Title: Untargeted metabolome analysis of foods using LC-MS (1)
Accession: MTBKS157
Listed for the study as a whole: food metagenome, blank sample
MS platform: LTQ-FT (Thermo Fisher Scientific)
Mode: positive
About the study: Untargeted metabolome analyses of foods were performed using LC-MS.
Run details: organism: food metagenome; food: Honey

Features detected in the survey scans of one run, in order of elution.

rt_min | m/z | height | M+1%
42.59 | 468.248 | 1.3e4 | -
42.59 | 502.217 | 1.0e4 | -
42.65 | 531.204 | 3.6e4 | 24
42.65 | 581.149 | 7.5e3 | -
42.72 | 272.092 | 1.5e4 | -
42.72 | 787.226 | 1.4e4 | -
42.72 | 261.096 | 6.4e3 | -
42.78 | 235.081 | 7.2e3 | -
42.83 | 525.217 | 6.4e4 | -
42.83 | 391.284 | 3.6e4 | -
42.83 | 498.259 | 2.6e4 | -
42.83 | 493.227 | 2.1e4 | -
42.83 | 199.133 | 1.9e4 | -
42.83 | 579.133 | 1.5e4 | -
42.88 | 511.238 | 1.5e4 | -
42.94 | 528.266 | 4.7e4 | -
42.94 | 533.219 | 1.9e4 | -
42.94 | 475.216 | 1.9e4 | -
42.94 | 457.207 | 9.7e3 | -
42.94 | 428.206 | 9.3e3 | -
42.94 | 325.211 | 6.9e3 | -
43.00 | 209.117 | 2.8e4 | -
43.00 | 205.143 | 1.6e4 | -
43.00 | 333.154 | 1.5e4 | -
43.00 | 529.263 | 1.4e4 | -
43.00 | 1381.032 | 1.2e4 | -
43.00 | 631.245 | 8.6e3 | -
43.05 | 244.154 | 9.5e3 | -
43.05 | 841.124 | 8.2e3 | -
43.10 | 964.820 | 1.9e4 | -
43.10 | 347.171 | 1.6e4 | -
43.16 | 219.122 | 6.4e4 | -
43.16 | 527.226 | 2.0e4 | -
43.21 | 369.117 | 2.3e4 | -
43.21 | 560.319 | 1.4e4 | -
43.26 | 227.127 | 6.1e4 | -
43.26 | 1120.609 | 1.4e4 | -
43.31 | 1127.616 | 1.6e4 | -
43.36 | 326.138 | 3.3e4 | -
43.36 | 449.107 | 1.5e4 | -
43.36 | 675.749 | 1.4e4 | -
43.36 | 404.228 | 1.1e4 | -
43.40 | 279.122 | 1.7e4 | -
43.40 | 677.017 | 1.5e4 | -
43.46 | 502.218 | 1.3e4 | -
43.46 | 297.132 | 9.3e3 | -
43.46 | 311.148 | 8.4e3 | -
43.52 | 544.259 | 6.7e4 | 25
43.52 | 964.821 | 2.3e4 | -
43.52 | 614.737 | 2.0e4 | -
43.52 | 750.197 | 1.7e4 | -
43.52 | 967.419 | 1.6e4 | -
43.52 | 846.062 | 9.9e3 | -
43.52 | 327.117 | 6.8e3 | -
43.59 | 585.254 | 2.6e4 | -
43.59 | 529.269 | 1.4e4 | -
43.59 | 460.367 | 1.4e4 | -
43.59 | 717.322 | 1.4e4 | -
43.59 | 195.087 | 9.2e3 | -
43.66 | 465.244 | 3.5e4 | -
43.66 | 563.833 | 1.7e4 | -
43.72 | 314.123 | 4.7e4 | -
43.78 | 343.126 | 8.9e3 | -
43.83 | 402.248 | 2.5e4 | -
43.83 | 205.089 | 8.9e3 | -
43.88 | 510.224 | 2.1e4 | -
43.88 | 527.230 | 2.0e4 | -
43.88 | 328.148 | 1.7e4 | -
43.88 | 216.124 | 4.8e3 | -
43.93 | 735.342 | 3.2e4 | -
43.93 | 612.646 | 1.6e4 | -
43.93 | 943.307 | 1.3e4 | -
43.93 | 287.221 | 9.1e3 | -
43.93 | 493.232 | 8.2e3 | -
43.99 | 368.227 | 3.6e4 | -
43.99 | 351.201 | 2.9e4 | -
43.99 | 767.276 | 2.5e4 | -
43.99 | 277.090 | 6.8e3 | -
44.06 | 663.333 | 4.9e4 | -
44.06 | 610.560 | 9.1e3 | -
44.13 | 403.196 | 2.4e4 | -
44.13 | 365.180 | 2.1e4 | -
44.13 | 747.087 | 1.6e4 | -
44.13 | 511.237 | 1.3e4 | -
44.32 | 401.120 | 7.2e4 | 20
44.32 | 777.246 | 1.7e4 | -
44.32 | 291.090 | 1.0e4 | -
44.32 | 332.178 | 9.3e3 | -
44.37 | 507.205 | 2.5e4 | -
44.37 | 562.950 | 2.2e4 | -
44.37 | 528.237 | 1.4e4 | -
44.37 | 1124.104 | 1.4e4 | -
44.37 | 478.225 | 1.2e4 | -
44.37 | 519.209 | 1.1e4 | -
44.37 | 271.080 | 1.1e4 | -
44.37 | 630.252 | 6.0e3 | -
44.42 | 386.180 | 7.6e4 | -
44.42 | 749.274 | 7.2e4 | -
44.42 | 778.233 | 5.7e4 | -
44.42 | 567.186 | 5.1e4 | 25
44.42 | 671.290 | 3.7e4 | -
44.42 | 458.110 | 2.9e4 | -
44.42 | 769.288 | 2.5e4 | -
44.42 | 843.096 | 2.3e4 | -
44.42 | 744.792 | 2.1e4 | -
44.42 | 711.345 | 2.0e4 | -
44.42 | 563.217 | 2.0e4 | -
44.42 | 478.231 | 1.5e4 | -
44.42 | 250.072 | 1.1e4 | -
44.42 | 597.143 | 1.1e4 | -
44.42 | 387.125 | 1.0e4 | -
44.42 | 811.345 | 9.9e3 | -
44.42 | 417.083 | 8.8e3 | -
44.42 | 299.077 | 8.6e3 | -
44.46 | 291.122 | 2.8e4 | -
44.46 | 394.207 | 1.5e4 | -
44.46 | 728.371 | 1.4e4 | -
44.50 | 765.267 | 2.9e4 | 33
44.50 | 1120.592 | 1.5e4 | -
44.50 | 745.358 | 1.5e4 | -
44.50 | 406.204 | 7.2e3 | -
44.57 | 733.324 | 2.7e4 | -
44.57 | 811.333 | 1.3e4 | -
44.63 | 581.186 | 6.4e4 | -
44.63 | 325.210 | 5.7e3 | -
44.69 | 225.148 | 3.4e4 | -
44.76 | 529.216 | 2.0e4 | -
44.76 | 423.201 | 1.7e4 | -
44.76 | 747.090 | 1.5e4 | -
44.76 | 630.240 | 1.0e4 | -
44.81 | 211.096 | 4.2e4 | -
44.81 | 351.201 | 2.5e4 | -
44.81 | 767.275 | 2.1e4 | -
44.81 | 735.343 | 1.7e4 | -
44.81 | 751.305 | 1.6e4 | -
44.81 | 387.166 | 1.3e4 | -
44.81 | 368.228 | 8.1e3 | -
44.81 | 746.359 | 7.2e3 | -
44.81 | 253.092 | 6.1e3 | -
44.86 | 687.342 | 1.8e4 | -
44.91 | 449.176 | 9.0e3 | -
44.97 | 625.176 | 3.8e4 | -
44.97 | 526.250 | 1.5e4 | -
45.03 | 430.186 | 6.1e4 | 28
45.03 | 756.332 | 3.3e4 | 42
45.03 | 394.175 | 3.1e4 | -
45.03 | 839.152 | 1.0e4 | -
45.08 | 962.239 | 2.5e4 | -
45.08 | 285.123 | 2.0e4 | -
45.08 | 612.644 | 1.9e4 | -
45.08 | 446.180 | 1.7e4 | -
45.08 | 563.832 | 1.7e4 | -
45.08 | 677.018 | 1.3e4 | -
45.13 | 725.321 | 6.5e4 | 41
45.13 | 744.360 | 5.9e4 | 31
45.13 | 291.122 | 3.9e4 | -
45.13 | 671.288 | 2.9e4 | -
45.13 | 733.330 | 2.4e4 | -
45.13 | 769.284 | 2.2e4 | -
45.13 | 408.222 | 1.8e4 | -
45.13 | 201.112 | 1.7e4 | -
45.13 | 519.211 | 1.1e4 | -
45.13 | 205.090 | 6.4e3 | -
45.18 | 271.165 | 3.5e4 | -
45.18 | 665.348 | 2.2e4 | -
45.18 | 673.217 | 1.4e4 | -
45.18 | 332.190 | 6.6e3 | -
45.24 | 749.326 | 7.3e4 | 29
45.24 | 303.191 | 6.6e4 | -
45.24 | 384.106 | 1.4e4 | -
45.24 | 325.211 | 6.3e3 | -
45.29 | 329.159 | 3.6e4 | -
45.29 | 395.228 | 1.4e4 | -
45.29 | 306.132 | 1.2e4 | -
45.29 | 412.255 | 7.8e3 | -
45.29 | 517.341 | 6.7e3 | -
45.34 | 364.196 | 3.0e4 | -
45.34 | 285.181 | 1.2e4 | -
45.34 | 243.160 | 1.2e4 | -
45.40 | 379.159 | 2.0e4 | -
45.40 | 361.149 | 1.6e4 | -
45.46 | 630.241 | 8.8e3 | -
45.52 | 347.123 | 5.7e4 | 24
45.52 | 366.212 | 5.5e4 | 22
45.52 | 1048.602 | 3.7e4 | -
45.52 | 371.168 | 1.2e4 | -
45.52 | 404.208 | 1.0e4 | -
45.52 | 764.262 | 1.0e4 | -
45.52 | 332.176 | 9.8e3 | -
45.52 | 417.083 | 8.2e3 | -
45.58 | 389.206 | 4.5e4 | -
45.58 | 507.206 | 2.6e4 | -
45.58 | 657.322 | 2.3e4 | -
45.58 | 256.097 | 1.9e4 | -
45.58 | 675.318 | 1.5e4 | -
45.58 | 491.208 | 8.0e3 | -
45.58 | 290.075 | 7.0e3 | -
45.63 | 691.314 | 5.6e4 | -
45.63 | 687.338 | 3.4e4 | 32
45.63 | 746.376 | 3.2e4 | -
45.63 | 750.323 | 1.9e4 | -
45.63 | 747.084 | 1.6e4 | -
45.63 | 460.362 | 1.1e4 | -
45.63 | 410.237 | 4.6e3 | -
45.69 | 765.280 | 3.9e4 | -
45.69 | 388.196 | 2.7e4 | -
45.69 | 693.333 | 2.6e4 | -
45.69 | 784.270 | 2.2e4 | 55
45.69 | 579.169 | 1.8e4 | -
45.69 | 377.217 | 1.5e4 | -
45.69 | 371.206 | 1.3e4 | -
45.69 | 351.202 | 1.0e4 | -
45.69 | 460.126 | 9.7e3 | -
45.75 | 341.137 | 4.0e4 | 35
45.75 | 359.149 | 3.2e4 | -
45.75 | 562.073 | 1.1e4 | -
45.75 | 675.742 | 9.7e3 | -
45.75 | 367.217 | 7.8e3 | -
45.82 | 265.097 | 3.5e4 | -
45.82 | 349.187 | 3.4e4 | -
45.82 | 430.185 | 3.2e4 | -
45.82 | 767.287 | 3.0e4 | -
45.82 | 735.346 | 1.9e4 | -
45.82 | 360.149 | 1.5e4 | -
45.82 | 163.060 | 8.9e3 | -
45.87 | 538.227 | 2.7e4 | -
45.87 | 748.641 | 1.3e4 | -
45.87 | 392.288 | 1.1e4 | -
45.87 | 287.221 | 8.0e3 | -
45.93 | 266.175 | 4.0e4 | -
45.93 | 334.201 | 1.9e4 | -
45.98 | 348.201 | 4.0e4 | -
45.98 | 371.147 | 1.4e4 | -
46.02 | 331.174 | 6.9e4 | -
46.02 | 350.217 | 6.6e4 | -
46.02 | 355.172 | 2.9e4 | -
46.02 | 517.716 | 1.9e4 | -
46.02 | 511.311 | 1.3e4 | -
46.02 | 560.320 | 1.2e4 | -
46.02 | 292.063 | 4.7e3 | -
46.07 | 446.181 | 3.0e4 | -
46.13 | 561.192 | 1.6e4 | -
46.27 | 341.136 | 2.5e4 | -
46.27 | 327.119 | 6.7e3 | -
46.35 | 767.301 | 5.4e4 | 34
46.35 | 535.264 | 4.4e4 | -
46.35 | 403.136 | 3.8e4 | 19
46.35 | 746.378 | 3.3e4 | -
46.35 | 388.196 | 3.2e4 | -
46.35 | 569.202 | 2.0e4 | -
46.41 | 347.123 | 4.8e4 | -
46.41 | 291.097 | 3.3e4 | -
46.41 | 333.190 | 2.7e4 | -
46.41 | 719.345 | 2.5e4 | -
46.41 | 353.159 | 2.0e4 | -
46.41 | 785.264 | 1.3e4 | -
46.41 | 562.069 | 1.0e4 | -
46.41 | 364.233 | 9.3e3 | -
46.41 | 598.152 | 8.4e3 | -
46.41 | 205.090 | 8.1e3 | -
46.46 | 957.505 | 3.3e4 | -
46.46 | 651.409 | 2.3e4 | -
46.46 | 796.461 | 1.3e4 | -
46.46 | 1127.634 | 1.2e4 | -
46.46 | 509.181 | 1.2e4 | -
46.46 | 519.207 | 1.1e4 | -
46.46 | 284.127 | 1.1e4 | -
46.46 | 537.210 | 8.7e3 | -
46.51 | 992.543 | 3.8e4 | 59
46.51 | 610.560 | 7.6e3 | -
46.51 | 330.162 | 6.1e3 | -
46.56 | 675.750 | 8.8e3 | -
46.56 | 613.691 | 6.5e3 | -
46.62 | 401.157 | 2.4e4 | -
46.62 | 396.202 | 2.4e4 | -
46.62 | 361.165 | 9.9e3 | -
46.67 | 894.527 | 3.6e4 | -
46.67 | 394.186 | 1.2e4 | -
46.67 | 198.185 | 1.1e4 | -
46.67 | 290.075 | 7.5e3 | -
46.73 | 399.142 | 1.4e4 | -
46.73 | 536.265 | 1.1e4 | -
46.77 | 322.128 | 3.8e4 | -
46.77 | 351.203 | 2.0e4 | -
46.77 | 363.165 | 1.7e4 | -
46.77 | 373.220 | 8.7e3 | -
46.77 | 253.092 | 6.4e3 | -
46.82 | 409.185 | 3.1e4 | -
46.82 | 368.227 | 3.1e4 | -
46.82 | 194.117 | 2.2e4 | -
46.82 | 843.093 | 1.8e4 | -
46.82 | 1381.071 | 1.3e4 | -
46.82 | 336.201 | 9.6e3 | -
46.82 | 185.117 | 4.8e3 | -
46.82 | 297.040 | 4.4e3 | -
46.86 | 427.195 | 3.0e4 | -
46.86 | 611.600 | 6.1e3 | -
46.90 | 962.237 | 1.8e4 | -
46.90 | 203.127 | 1.3e4 | -
46.96 | 403.136 | 4.2e4 | -
46.96 | 345.180 | 4.1e4 | -
46.96 | 693.331 | 1.8e4 | -
46.96 | 192.065 | 1.6e4 | -
46.96 | 1120.616 | 1.3e4 | -
46.96 | 410.237 | 9.6e3 | -
46.96 | 1127.632 | 9.3e3 | -
46.96 | 369.227 | 4.7e3 | -
47.02 | 767.300 | 2.8e4 | -
47.02 | 783.268 | 2.5e4 | -
47.02 | 1124.103 | 1.2e4 | -
47.02 | 509.220 | 1.2e4 | -
47.02 | 673.217 | 1.1e4 | -
47.02 | 747.079 | 1.1e4 | -
47.08 | 367.164 | 4.4e4 | 20
47.08 | 731.333 | 2.7e4 | -
47.08 | 373.183 | 1.5e4 | -
47.13 | 959.679 | 1.5e4 | -
47.13 | 1122.350 | 7.9e3 | -
47.13 | 199.029 | 6.5e3 | -
47.19 | 396.202 | 1.3e4 | -
47.19 | 444.161 | 7.3e3 | -
47.19 | 405.096 | 5.8e3 | -
47.23 | 517.134 | 6.3e4 | 28
47.23 | 499.121 | 1.6e4 | -
47.23 | 401.157 | 1.3e4 | -
47.23 | 169.122 | 1.1e4 | -
47.23 | 460.383 | 8.7e3 | -
47.29 | 349.188 | 1.3e4 | -
47.34 | 348.201 | 4.0e4 | -
47.34 | 331.175 | 3.4e4 | -
47.34 | 353.157 | 1.2e4 | -
47.39 | 747.089 | 9.3e3 | -
47.44 | 991.583 | 1.4e4 | -
47.44 | 363.164 | 1.3e4 | -
47.44 | 449.106 | 9.5e3 | -
47.44 | 163.060 | 8.5e3 | -
47.44 | 325.211 | 7.3e3 | -
47.44 | 179.538 | 6.9e3 | -
47.49 | 187.133 | 2.3e4 | -
47.49 | 314.123 | 1.3e4 | -
47.52 | 444.222 | 3.4e4 | 25
47.52 | 427.195 | 2.7e4 | -
47.52 | 449.178 | 1.7e4 | -
47.52 | 465.151 | 9.7e3 | -
47.52 | 265.091 | 3.9e3 | -
47.57 | 563.832 | 1.1e4 | -
47.61 | 746.325 | 8.4e3 | -
47.61 | 350.219 | 6.7e3 | -
47.61 | 520.715 | 6.6e3 | -
47.65 | 411.194 | 1.5e4 | -
47.65 | 1122.358 | 8.1e3 | -
47.65 | 522.203 | 6.8e3 | -
47.65 | 336.201 | 6.1e3 | -
47.69 | 290.075 | 9.9e3 | -
47.69 | 674.478 | 8.9e3 | -
47.87 | 657.361 | 6.3e3 | -
47.93 | 1120.618 | 1.0e4 | -
47.98 | 370.185 | 3.0e4 | -
47.98 | 343.174 | 1.7e4 | -
47.98 | 843.096 | 1.6e4 | -
47.98 | 365.198 | 1.4e4 | -
48.05 | 962.238 | 1.4e4 | -
48.05 | 369.190 | 1.3e4 | -
48.09 | 1122.338 | 9.2e3 | -
48.15 | 513.267 | 1.3e4 | -
48.15 | 292.061 | 4.2e3 | -
48.20 | 209.153 | 1.5e4 | -
48.20 | 455.265 | 7.5e3 | -
48.25 | 281.138 | 1.8e4 | -
48.25 | 263.127 | 1.6e4 | -
48.25 | 399.159 | 9.7e3 | -
48.25 | 235.080 | 5.1e3 | -
48.31 | 342.133 | 2.4e4 | -
48.31 | 373.165 | 2.0e4 | -
48.31 | 187.133 | 1.7e4 | -
48.38 | 306.133 | 2.9e4 | -
48.38 | 632.259 | 2.8e4 | -
48.38 | 405.097 | 5.3e3 | -
48.44 | 385.091 | 2.5e4 | -
48.44 | 1127.621 | 1.1e4 | -
48.44 | 562.073 | 7.4e3 | -
48.51 | 254.113 | 3.7e4 | -
48.57 | 411.178 | 2.1e4 | -
48.57 | 428.207 | 9.3e3 | -
48.57 | 1124.098 | 7.8e3 | -
48.57 | 220.557 | 5.1e3 | -
48.63 | 562.950 | 1.6e4 | -
48.63 | 349.185 | 1.4e4 | -
48.63 | 959.668 | 1.3e4 | -
48.63 | 199.029 | 5.2e3 | -
48.68 | 551.191 | 1.9e4 | -
48.68 | 513.270 | 1.2e4 | -
48.68 | 293.138 | 8.7e3 | -
48.68 | 168.065 | 3.9e3 | -
48.72 | 715.313 | 6.1e4 | 39
48.72 | 731.279 | 4.8e4 | -
48.72 | 385.126 | 4.4e4 | 23
48.72 | 370.186 | 2.3e4 | -
48.72 | 491.212 | 2.1e4 | -
48.72 | 746.248 | 1.7e4 | -
